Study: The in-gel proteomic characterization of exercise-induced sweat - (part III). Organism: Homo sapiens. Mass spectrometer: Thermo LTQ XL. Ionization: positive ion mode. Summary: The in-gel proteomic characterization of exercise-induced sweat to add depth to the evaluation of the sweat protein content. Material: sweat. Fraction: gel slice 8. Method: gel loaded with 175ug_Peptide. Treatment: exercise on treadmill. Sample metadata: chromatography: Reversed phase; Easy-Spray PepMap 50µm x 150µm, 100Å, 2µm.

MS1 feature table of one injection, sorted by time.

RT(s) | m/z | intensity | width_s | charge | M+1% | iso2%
682 | 535.850 | 9.9e3 | 213 | - | - | -
682 | 506.836 | 3.2e3 | 239 | - | - | -
682 | 464.872 | 3.0e3 | 268 | - | - | -
682 | 843.768 | 1.7e3 | 162 | - | - | -
682 | 722.775 | 1.3e3 | 127 | - | - | -
682 | 582.875 | 1.2e3 | 118 | - | - | -
682 | 847.745 | 1.1e3 | 38 | - | - | -
682 | 652.767 | 8.8e2 | 57 | - | - | -
682 | 438.875 | 8.7e2 | 231 | - | - | -
682 | 394.857 | 8.0e2 | 109 | - | - | -
692 | 553.855 | 1.1e4 | 285 | - | - | -
692 | 439.867 | 1.1e4 | 285 | - | - | -
692 | 606.772 | 3.8e3 | 141 | - | - | -
692 | 720.826 | 2.5e3 | 85 | - | - | -
692 | 373.884 | 1.8e3 | 259 | - | - | -
692 | 755.742 | 1.4e3 | 76 | - | - | -
692 | 378.917 | 1.3e3 | 57 | - | - | -
692 | 457.896 | 1.2e3 | 138 | - | - | -
692 | 653.821 | 1.2e3 | 127 | - | - | -
692 | 389.872 | 9.5e2 | 95 | - | - | -
701 | 496.881 | 2.9e3 | 55 | - | - | -
701 | 421.859 | 2.5e3 | 117 | - | - | -
701 | 470.874 | 2.3e3 | 276 | - | - | -
701 | 446.867 | 2.1e3 | 127 | - | - | -
701 | 547.843 | 2.1e3 | 268 | - | - | -
701 | 441.873 | 1.2e3 | 37 | - | - | -
710 | 557.831 | 9.1e3 | 130 | - | - | -
710 | 442.907 | 6.0e3 | 155 | - | - | -
710 | 569.825 | 5.4e3 | 148 | - | - | -
710 | 665.807 | 4.0e3 | 154 | - | - | -
710 | 403.852 | 3.8e3 | 73 | - | - | -
710 | 745.787 | 3.7e3 | 55 | - | - | -
710 | 517.845 | 3.3e3 | 46 | - | - | -
710 | 468.849 | 3.2e3 | 65 | - | - | -
710 | 605.841 | 2.7e3 | 195 | - | - | -
710 | 562.898 | 2.6e3 | 36 | - | - | -
710 | 595.829 | 2.5e3 | 36 | - | - | -
710 | 533.810 | 2.2e3 | 37 | - | - | -
710 | 441.923 | 2.0e3 | 85 | - | - | -
719 | 373.900 | 8.9e3 | 209 | - | - | -
719 | 360.914 | 7.8e3 | 77 | - | - | -
719 | 454.901 | 7.6e3 | 127 | - | - | -
719 | 709.816 | 6.5e3 | 202 | - | - | -
719 | 723.805 | 6.0e3 | 163 | - | - | -
719 | 408.919 | 5.1e3 | 75 | - | - | -
719 | 587.854 | 5.0e3 | 130 | - | - | -
719 | 627.822 | 4.8e3 | 64 | - | - | -
719 | 570.828 | 3.8e3 | 267 | - | - | -
719 | 891.717 | 3.6e3 | 73 | - | - | -
719 | 576.886 | 3.4e3 | 52 | - | - | -
719 | 376.887 | 3.3e3 | 276 | - | - | -
719 | 595.862 | 3.0e3 | 167 | - | - | -
719 | 995.755 | 2.5e3 | 46 | - | - | -
728 | 598.868 | 9.2e3 | 85 | - | - | -
728 | 578.843 | 6.8e3 | 126 | - | - | -
728 | 468.912 | 6.8e3 | 70 | - | - | -
728 | 614.810 | 6.5e3 | 66 | - | - | -
728 | 669.784 | 4.6e3 | 45 | - | - | -
728 | 590.868 | 4.0e3 | 189 | - | - | -
728 | 829.782 | 3.4e3 | 45 | - | - | -
728 | 717.806 | 3.2e3 | 45 | - | - | -
728 | 580.840 | 2.5e3 | 36 | - | - | -
737 | 859.780 | 7.8e3 | 139 | - | - | -
737 | 1017.737 | 6.4e3 | 58 | - | - | -
737 | 956.762 | 6.0e3 | 61 | - | - | -
737 | 838.796 | 5.7e3 | 85 | - | - | -
737 | 689.829 | 5.6e3 | 148 | - | - | -
737 | 797.797 | 5.6e3 | 45 | - | - | -
737 | 600.864 | 5.4e3 | 70 | - | - | -
737 | 870.819 | 4.7e3 | 61 | - | - | -
737 | 796.851 | 4.6e3 | 105 | - | - | -
737 | 571.881 | 4.5e3 | 68 | - | - | -
737 | 825.804 | 4.0e3 | 63 | - | - | -
737 | 781.763 | 4.0e3 | 36 | - | - | -
737 | 793.817 | 4.0e3 | 45 | - | - | -
737 | 624.848 | 4.0e3 | 43 | - | - | -
737 | 464.889 | 3.9e3 | 52 | - | - | -
737 | 977.754 | 3.7e3 | 63 | - | - | -
737 | 657.843 | 3.3e3 | 43 | - | - | -
737 | 830.825 | 3.3e3 | 45 | - | - | -
737 | 862.764 | 3.1e3 | 43 | - | - | -
746 | 524.901 | 8.9e3 | 144 | - | - | -
746 | 713.873 | 8.2e3 | 120 | - | - | -
746 | 827.807 | 7.8e3 | 71 | - | - | -
746 | 674.852 | 7.7e3 | 100 | - | - | -
746 | 814.817 | 6.9e3 | 118 | - | - | -
746 | 764.761 | 6.7e3 | 97 | - | - | -
746 | 660.876 | 6.7e3 | 68 | - | - | -
746 | 698.828 | 6.0e3 | 122 | - | - | -
746 | 816.836 | 5.9e3 | 63 | - | - | -
746 | 908.747 | 4.5e3 | 70 | - | - | -
746 | 486.877 | 3.9e3 | 70 | - | - | -
746 | 362.853 | 3.8e3 | 58 | - | - | -
746 | 847.795 | 3.8e3 | 54 | - | - | -
753 | 828.838 | 8.5e3 | 87 | - | - | -
753 | 494.870 | 6.9e3 | 52 | - | - | -
753 | 552.937 | 6.5e3 | 64 | - | - | -
753 | 927.755 | 5.8e3 | 84 | - | - | -
753 | 1036.710 | 5.2e3 | 49 | - | - | -
753 | 846.754 | 5.1e3 | 54 | - | - | -
